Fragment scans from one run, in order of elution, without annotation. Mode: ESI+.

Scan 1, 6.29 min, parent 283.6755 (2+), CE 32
51.252 48
60.045 1000
70.065 48
89.059 42
208.334 44
218.633 50
251.670 117
256.658 49
265.668 192
268.981 67
274.672 455
275.175 126
283.679 101
286.012 65
301.059 315
302.058 85
416.281 91
434.294 200
461.301 628
462.303 93
479.312 430
480.312 82

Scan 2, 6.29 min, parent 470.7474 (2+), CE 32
70.065 129
74.060 186
84.044 454
84.081 171
86.096 148
102.055 116
110.072 1000
120.081 150
140.070 125
147.076 163
203.104 377
231.096 286
297.188 148
298.186 134
315.192 196
460.281 152
461.735 157
470.745 307
570.208 123
571.218 176
710.397 504
711.401 170

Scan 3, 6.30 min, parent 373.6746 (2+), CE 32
84.081 275
86.097 1000
115.940 205
216.648 229
234.182 215
294.105 464
294.609 249
302.796 281
308.101 393
308.180 206
373.676 324
611.276 311
724.356 354

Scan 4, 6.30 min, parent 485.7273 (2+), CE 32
84.045 512
84.081 102
86.096 492
102.055 155
110.071 1000
120.081 90
129.066 443
129.103 133
156.077 107
195.079 115
197.102 83
201.124 240
212.104 83
225.097 250
240.095 356
285.118 361
338.186 89
355.122 299
372.149 357
440.217 108
598.316 90
713.345 181

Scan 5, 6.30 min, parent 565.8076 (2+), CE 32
84.045 507
84.081 531
86.096 318
101.071 204
102.055 123
110.072 1000
120.081 960
129.102 941
130.049 115
136.076 260
166.097 108
186.123 132
201.125 98
235.118 116
433.210 107
490.270 131
521.797 141
543.806 200
544.314 102
547.258 118
559.282 111
632.322 120

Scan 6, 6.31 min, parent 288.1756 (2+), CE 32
84.045 377
84.081 238
96.709 156
99.044 209
129.461 162
130.050 1000
186.451 154
220.111 157
254.441 145
279.194 154
353.724 170
399.297 221
417.313 361

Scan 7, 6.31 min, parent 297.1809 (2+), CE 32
84.044 51
130.050 120
265.018 48
281.051 203
283.031 198
299.062 1000
300.062 71
417.309 63

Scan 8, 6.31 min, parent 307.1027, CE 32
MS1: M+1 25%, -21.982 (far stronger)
84.043 19
110.071 15
149.068 32
158.020 59
160.034 34
216.048 331
307.102 1000

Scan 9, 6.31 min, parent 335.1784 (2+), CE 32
70.065 156
74.615 75
84.045 301
86.097 278
112.087 106
115.087 84
119.107 84
132.082 219
159.092 1000
160.099 120
261.060 125
299.191 80
302.794 86
397.183 379
482.273 141
510.262 110

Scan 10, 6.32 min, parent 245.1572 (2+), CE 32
69.070 78
70.065 244
112.087 103
114.103 135
116.084 70
120.081 147
145.086 112
158.114 266
167.117 150
171.104 68
175.120 63
180.107 169
183.912 91
187.115 128
214.157 334
214.660 75
223.163 133
227.086 232
227.147 121
236.152 1000
236.654 212
245.157 323

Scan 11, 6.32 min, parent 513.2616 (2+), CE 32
72.081 95
84.044 41
110.071 1000
112.087 50
130.066 50
159.092 97
213.098 370
241.082 49
415.194 95
448.741 40
461.749 72
475.747 98
476.252 42
504.258 107
504.746 60
513.263 844
686.366 50
714.354 110
785.434 116
813.425 161
814.422 65

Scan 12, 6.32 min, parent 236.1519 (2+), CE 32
69.070 89
70.066 173
73.047 107
112.087 107
114.103 120
116.084 89
145.087 90
149.109 107
158.114 301
180.109 180
187.116 189
188.971 79
192.967 89
204.968 137
207.033 103
207.073 109
214.159 307
221.979 99
222.976 223
223.063 727
227.145 126
236.154 1000

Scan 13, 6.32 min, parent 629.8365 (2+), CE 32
110.072 147
110.097 148
127.087 60
129.102 505
130.050 110
136.076 130
147.077 124
186.124 131
217.082 49
228.134 48
234.108 107
235.145 61
490.264 48
496.241 67
589.330 46
598.836 97
599.330 239
599.822 100
607.842 1000
608.340 507
609.335 70
708.375 46

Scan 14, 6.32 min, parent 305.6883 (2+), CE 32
84.044 532
84.082 154
85.028 125
101.057 114
102.056 204
110.072 144
122.640 125
130.050 1000
148.061 182
202.875 296
218.869 520
220.883 295
255.670 157
259.145 135
273.680 178
287.176 200
296.176 339
334.239 163
399.298 163
417.311 528
418.313 169
435.316 164

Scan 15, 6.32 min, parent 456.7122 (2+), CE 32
70.065 1000
84.044 217
84.081 244
86.096 280
88.039 90
102.056 98
110.072 701
111.074 114
112.087 89
113.071 89
120.081 423
129.102 257
136.074 122
156.077 808
157.079 223
159.075 88
229.155 252
270.163 94
536.241 108
614.320 100
623.266 95
640.278 200

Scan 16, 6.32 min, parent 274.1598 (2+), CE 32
110.072 211
121.028 81
167.033 107
170.111 67
177.102 70
184.110 124
186.108 153
193.116 106
197.044 83
216.120 68
219.147 71
224.143 152
233.147 687
233.648 152
242.152 994
242.654 312
247.143 118
256.150 918
256.651 250
259.902 95
265.154 1000
265.657 238

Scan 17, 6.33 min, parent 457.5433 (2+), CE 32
70.065 590
84.044 360
84.081 402
86.097 141
101.071 95
102.055 118
105.066 93
110.071 282
120.081 1000
121.084 79
129.102 511
130.087 56
147.114 75
156.076 61
201.124 95
227.139 71
229.154 86
235.120 110
332.195 68
566.303 79
604.825 91
605.322 60

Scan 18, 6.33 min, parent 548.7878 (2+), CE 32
84.044 584
84.081 409
86.097 509
88.039 184
101.071 193
110.071 806
129.102 517
130.051 179
136.077 242
147.077 206
195.087 127
201.125 114
209.094 151
215.142 99
302.810 152
442.264 89
487.750 120
531.268 205
539.782 1000
540.284 588
548.793 566
836.419 98

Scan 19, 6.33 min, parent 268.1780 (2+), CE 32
81.071 56
89.702 67
98.383 57
110.071 108
138.499 59
172.008 102
222.675 67
227.158 62
236.167 283
236.670 125
245.175 1000
245.676 235
253.880 76
415.295 83
461.304 291
479.320 68

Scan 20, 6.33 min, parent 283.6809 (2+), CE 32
60.044 150
110.071 233
115.909 146
120.081 187
238.108 180
251.671 305
260.137 154
265.671 415
266.169 239
268.921 232
268.982 265
274.676 1000
275.180 251
283.681 180
286.012 400
301.057 845
427.799 179

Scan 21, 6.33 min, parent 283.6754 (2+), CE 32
89.097 147
109.333 160
110.071 295
120.081 187
238.105 204
251.669 175
255.877 144
265.673 423
268.926 190
268.985 308
274.678 1000
275.176 192
286.012 214
301.059 989
302.057 254

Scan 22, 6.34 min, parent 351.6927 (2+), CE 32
72.081 587
74.060 77
84.044 159
85.900 87
86.097 530
88.039 138
110.071 1000
166.302 83
188.795 78
201.123 243
217.927 92
251.152 143
299.891 80
351.692 122
355.455 98
452.222 97
537.258 89

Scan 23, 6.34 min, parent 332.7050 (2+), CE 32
67.936 273
70.066 336
104.894 341
110.071 535
156.077 968
175.119 339
183.111 437
312.176 316
314.695 692
315.193 664
319.097 741
323.700 875
332.704 1000

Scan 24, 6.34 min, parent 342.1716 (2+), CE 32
70.066 95
84.045 177
86.097 872
110.072 817
112.088 127
115.088 83
141.103 94
156.077 934
159.093 312
183.113 120
201.123 1000
201.163 71
202.126 109
213.097 299
229.120 88
237.136 124
269.162 97
312.168 150
334.678 86
397.184 333
455.224 362
456.232 83

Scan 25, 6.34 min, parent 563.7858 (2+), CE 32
84.045 65
86.096 64
110.071 1000
130.066 54
159.093 89
195.087 45
203.103 75
213.098 409
231.097 70
251.114 43
448.740 53
512.273 58
516.241 81
526.270 101
526.770 54
563.786 983
787.410 46
815.407 104
886.481 99
887.480 43
914.476 169
915.477 62

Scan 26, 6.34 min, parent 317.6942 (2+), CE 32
81.070 105
84.081 292
93.070 120
95.086 71
107.049 69
107.085 80
110.071 1000
119.086 85
129.103 211
130.086 115
145.100 70
147.115 185
156.077 348
201.129 69
266.163 290
278.660 68
284.172 554
290.675 266
299.684 964
300.188 284
308.690 625
309.192 175

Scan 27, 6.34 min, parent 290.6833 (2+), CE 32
56.050 353
59.172 76
74.060 1000
84.045 280
84.081 112
125.936 231
202.877 102
203.889 89
218.868 517
220.887 128
249.166 99
258.330 79
272.674 220
281.680 226
282.183 125
290.687 108
434.290 234
461.298 545
462.305 135
479.311 896
480.314 244

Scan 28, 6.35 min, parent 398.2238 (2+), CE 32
70.065 1000
110.071 80
116.070 43
126.055 82
132.588 62
181.116 212
195.113 272
201.123 72
213.124 361
229.640 47
243.586 42
243.640 628
243.695 41
244.140 73
292.166 320
292.667 43
361.224 65
389.221 406
390.223 68
458.275 45
486.269 89
583.319 64

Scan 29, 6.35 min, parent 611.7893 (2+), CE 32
86.097 1000
87.055 75
101.071 343
110.072 587
129.102 184
132.102 236
158.093 65
186.088 61
201.124 555
229.118 112
245.186 96
251.151 70
266.163 66
343.161 92
691.698 164
692.029 139
697.373 133
697.705 113
725.052 66
734.382 372
734.716 355
735.044 101

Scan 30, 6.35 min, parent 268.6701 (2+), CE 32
79.166 429
81.069 696
125.062 512
172.009 877
245.176 1000

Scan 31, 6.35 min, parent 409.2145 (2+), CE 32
70.065 1000
98.060 241
110.072 94
126.055 319
167.118 105
195.114 135
213.125 46
312.161 163
360.688 547
361.188 202
407.225 90
409.216 930
429.213 81
526.265 204
623.311 387
624.320 99
720.366 141
721.368 67

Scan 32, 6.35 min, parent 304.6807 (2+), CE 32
84.045 901
95.010 248
99.080 372
130.051 658
162.092 282
202.873 633
218.869 1000
220.884 934
286.671 457
295.677 347
322.955 320

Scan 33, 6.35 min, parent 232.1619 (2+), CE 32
55.055 327
84.081 608
85.029 218
93.070 202
152.126 226
165.115 269
166.123 315
167.111 264
174.120 551
183.912 227
187.165 223
188.118 893
188.619 207
192.157 491
201.162 490
202.131 248
214.152 1000
214.653 211
223.157 917
223.659 242
232.158 385
391.260 332

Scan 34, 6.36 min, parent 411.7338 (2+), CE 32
72.300 153
74.237 144
84.045 265
84.081 404
86.096 202
102.055 254
110.071 644
129.102 296
195.086 258
299.199 165
302.807 153
393.721 315
394.229 153
402.729 1000
403.229 477
411.738 329
470.235 358

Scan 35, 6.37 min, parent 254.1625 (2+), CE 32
83.092 400
138.198 525
163.212 383
214.155 446
236.150 1000
240.937 602
245.159 701

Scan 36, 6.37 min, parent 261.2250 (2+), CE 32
58.066 151
84.081 239
85.029 94
86.096 192
112.113 275
120.080 91
201.180 62
215.179 95
223.172 48
224.185 58
243.140 83
252.207 91
252.712 1000
253.213 202
302.769 53
376.282 56
392.287 44
393.314 245

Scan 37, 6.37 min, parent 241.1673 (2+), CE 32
55.055 154
84.081 291
165.116 120
166.123 248
167.112 181
174.121 262
183.911 196
187.165 115
188.118 752
188.619 177
192.158 123
201.162 275
202.132 150
214.151 269
223.157 1000
223.658 272
227.020 228
229.002 221
232.162 279
232.665 91
243.020 112
391.260 192

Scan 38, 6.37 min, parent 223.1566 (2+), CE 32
207.033 92
225.043 1000
227.022 89

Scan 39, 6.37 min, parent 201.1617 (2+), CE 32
56.965 76
84.960 237
86.097 188
93.070 89
99.080 94
100.991 84
106.944 66
108.959 117
139.117 176
144.997 71
154.965 90
155.038 260
156.102 88
159.013 600
171.133 106
173.049 1000
178.159 84
183.149 76
187.021 144
191.059 197
192.157 497
192.657 107

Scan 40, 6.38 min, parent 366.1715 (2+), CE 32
72.081 502
84.044 713
110.072 1000
127.575 108
136.075 103
138.055 294
168.069 126
186.576 98
205.081 200
220.121 110
225.362 113
250.142 125
284.107 108
301.129 223
321.649 350
322.158 126
393.729 153
428.185 164

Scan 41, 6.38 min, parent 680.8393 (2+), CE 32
101.071 135
110.072 1000
129.102 342
130.050 66
136.076 206
141.067 66
186.088 64
197.129 91
201.124 234
215.138 70
216.098 90
235.145 75
251.150 87
571.277 104
614.324 63
643.347 74
674.006 78
674.344 127
674.665 102
675.351 103
856.424 158
856.913 104

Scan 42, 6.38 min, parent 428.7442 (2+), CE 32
60.616 145
84.044 323
84.081 951
86.097 172
88.039 203
100.137 145
110.071 521
268.804 182
371.418 178
398.917 169
420.229 390
428.745 1000
495.848 158

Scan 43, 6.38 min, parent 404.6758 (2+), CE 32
86.097 1000
110.071 992
129.103 700
133.653 511
285.518 713
292.617 901
395.233 646
417.904 675
465.391 658
733.684 654

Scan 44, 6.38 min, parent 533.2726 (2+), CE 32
84.045 387
84.081 301
86.097 758
101.072 218
110.071 676
129.103 479
130.050 89
136.076 1000
181.097 264
187.144 109
197.129 88
201.124 99
275.103 90
292.128 395
488.240 148
504.240 285
504.580 191
533.269 214
707.334 98
707.834 89
755.880 217
756.359 143

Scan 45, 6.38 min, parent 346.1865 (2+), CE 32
110.071 1000
125.097 984
240.207 671
269.140 949

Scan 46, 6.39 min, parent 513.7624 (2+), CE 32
72.081 152
84.045 623
84.081 248
86.096 484
101.071 168
110.071 1000
129.067 144
129.102 313
130.051 142
196.146 147
197.129 150
201.124 235
213.099 168
501.590 160
501.917 201
502.257 156
507.265 603
507.594 771
507.928 562
508.258 213
513.762 245
648.829 126

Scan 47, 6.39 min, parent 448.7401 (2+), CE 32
70.065 44
72.081 125
84.044 73
84.080 40
86.096 190
110.072 1000
129.102 53
156.077 89
159.631 44
163.530 44
189.415 43
213.099 261
269.128 93
286.151 92
411.227 80
440.241 58
448.739 617
585.317 65
656.376 122
684.373 131
812.933 47

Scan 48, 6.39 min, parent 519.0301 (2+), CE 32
84.045 819
84.081 279
86.097 679
88.039 176
101.071 200
110.071 873
129.067 154
129.102 353
130.050 101
141.102 116
147.076 112
158.093 135
183.114 99
186.088 94
201.124 1000
202.126 105
229.118 103
609.991 128
615.666 240
616.000 259
616.337 142
655.018 94

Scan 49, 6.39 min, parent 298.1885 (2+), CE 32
55.055 127
87.055 495
99.007 243
210.139 290
213.660 235
218.652 387
219.147 224
227.657 1000
228.157 243
232.649 153
236.662 223
240.152 142
241.655 319
242.154 146
250.660 224
259.665 139
282.051 156
284.031 139
300.062 802
417.310 192
436.307 172
481.326 324

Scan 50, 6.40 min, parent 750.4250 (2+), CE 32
110.072 180
129.068 214
129.102 1000
130.050 146
147.077 281
186.124 153
196.145 301
197.127 256
214.155 326
216.098 235
224.138 138
240.135 259
242.149 122
260.160 128
595.346 100
660.368 115
677.398 100
741.431 363
741.916 784
742.402 462
742.883 116
789.417 97

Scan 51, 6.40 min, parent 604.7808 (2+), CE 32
84.044 69
86.097 69
110.071 473
129.102 52
156.077 346
187.109 79
239.150 56
267.111 41
280.128 46
298.140 139
326.133 88
335.168 95
442.218 55
486.269 42
491.752 93
532.273 66
595.775 45
604.783 1000
669.335 123
784.362 123
883.437 45
1053.488 60

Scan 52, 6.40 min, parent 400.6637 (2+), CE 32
69.070 86
86.096 1000
110.071 404
159.092 47
253.093 153
271.104 43
340.123 50
368.120 114
400.662 54
483.146 90
687.236 112

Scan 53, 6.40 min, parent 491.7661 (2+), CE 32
70.066 177
84.044 756
84.081 384
86.096 984
87.100 133
88.039 120
101.071 408
110.072 926
111.075 95
129.103 271
132.102 164
136.076 200
147.078 91
201.123 589
202.127 187
429.300 151
447.304 1000
448.308 98
482.758 425
483.260 207
578.648 183
693.037 102

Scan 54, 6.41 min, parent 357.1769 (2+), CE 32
84.045 44
86.096 405
88.039 47
110.071 431
141.103 78
156.077 119
156.102 65
183.113 96
201.123 1000
202.127 81
225.098 198
229.119 123
285.119 265
338.179 56
372.150 184
485.237 245
486.235 42

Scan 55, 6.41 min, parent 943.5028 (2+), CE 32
138.055 1000
168.065 259
185.166 352
186.078 313
195.585 160
199.315 184
204.087 373
212.102 184
231.096 219
236.032 192
243.138 161
314.084 288
366.139 200
388.123 224
569.804 206
713.423 198
846.720 211
925.450 365
937.476 251
974.502 400
1073.566 275
1186.666 255

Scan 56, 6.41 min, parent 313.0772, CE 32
91.054 215
149.024 76
265.022 71
266.997 54
281.054 212
283.029 164
297.044 54
299.061 1000

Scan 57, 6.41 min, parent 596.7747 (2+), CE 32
84.045 485
84.081 463
86.096 1000
101.071 205
102.055 139
110.071 957
129.103 468
130.050 234
136.075 422
147.078 295
185.165 207
187.144 106
201.126 158
352.247 161
353.256 187
436.321 240
437.317 302
482.334 480
535.370 113
578.366 458
579.349 824
580.352 108

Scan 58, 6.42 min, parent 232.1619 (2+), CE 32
78.882 96
84.959 126
85.029 712
136.962 87
143.071 424
173.052 102
173.082 224
174.127 146
183.912 1000
199.945 363
201.045 192
201.924 308
203.936 107
205.009 108
213.958 194
214.151 105
215.913 109
217.954 524
218.032 118
223.159 93
302.794 151

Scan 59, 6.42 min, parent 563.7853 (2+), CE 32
84.044 441
84.081 88
86.096 433
101.071 212
110.071 1000
126.055 86
129.104 173
132.103 76
136.077 70
138.055 63
144.066 78
156.077 52
186.077 55
201.123 246
204.090 63
213.097 186
237.126 89
559.522 81
563.789 501
815.413 61
886.454 53
914.443 86

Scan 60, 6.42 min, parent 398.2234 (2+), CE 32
60.273 100
70.065 1000
86.096 143
110.071 193
132.592 133
156.080 95
181.114 177
186.115 128
195.113 276
201.124 126
213.124 441
243.639 586
244.142 113
292.166 203
389.217 337
496.774 132

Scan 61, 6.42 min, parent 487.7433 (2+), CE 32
70.065 101
72.081 775
84.044 118
86.096 142
110.072 234
136.076 185
141.102 119
186.124 117
187.108 1000
201.124 374
212.140 101
215.103 337
229.117 179
240.137 105
241.136 143
380.697 108
444.283 83
532.273 411
661.317 320
662.324 88
760.387 464
761.400 146

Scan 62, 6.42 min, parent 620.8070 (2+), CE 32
86.096 37
110.071 840
130.066 57
159.092 92
188.104 46
195.087 43
213.098 423
216.099 56
312.165 40
569.293 37
583.292 89
583.791 46
611.803 36
612.297 78
620.808 1000
630.284 44
901.456 39
929.453 80
1000.526 85
1001.524 41
1028.520 148
1029.520 59

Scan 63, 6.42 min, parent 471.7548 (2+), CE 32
70.065 248
74.060 393
84.045 452
84.081 236
101.071 245
102.055 264
110.072 772
120.081 516
129.102 244
130.050 191
136.076 185
140.070 300
147.076 178
168.066 162
185.091 150
203.102 740
231.096 505
462.295 300
462.750 293
471.756 623
712.416 1000
713.404 217

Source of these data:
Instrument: Thermo Q Exactive HF-X Orbitrap
Preparation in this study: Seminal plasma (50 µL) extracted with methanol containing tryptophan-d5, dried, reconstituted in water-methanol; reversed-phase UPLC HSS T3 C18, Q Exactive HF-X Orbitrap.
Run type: pooled QC
This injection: material: Seminal plasma; chromatography: Reversed phase; Acquity UPLC HSS T3 C18 (100 x 2.1mm, 1.8um)
Dataset: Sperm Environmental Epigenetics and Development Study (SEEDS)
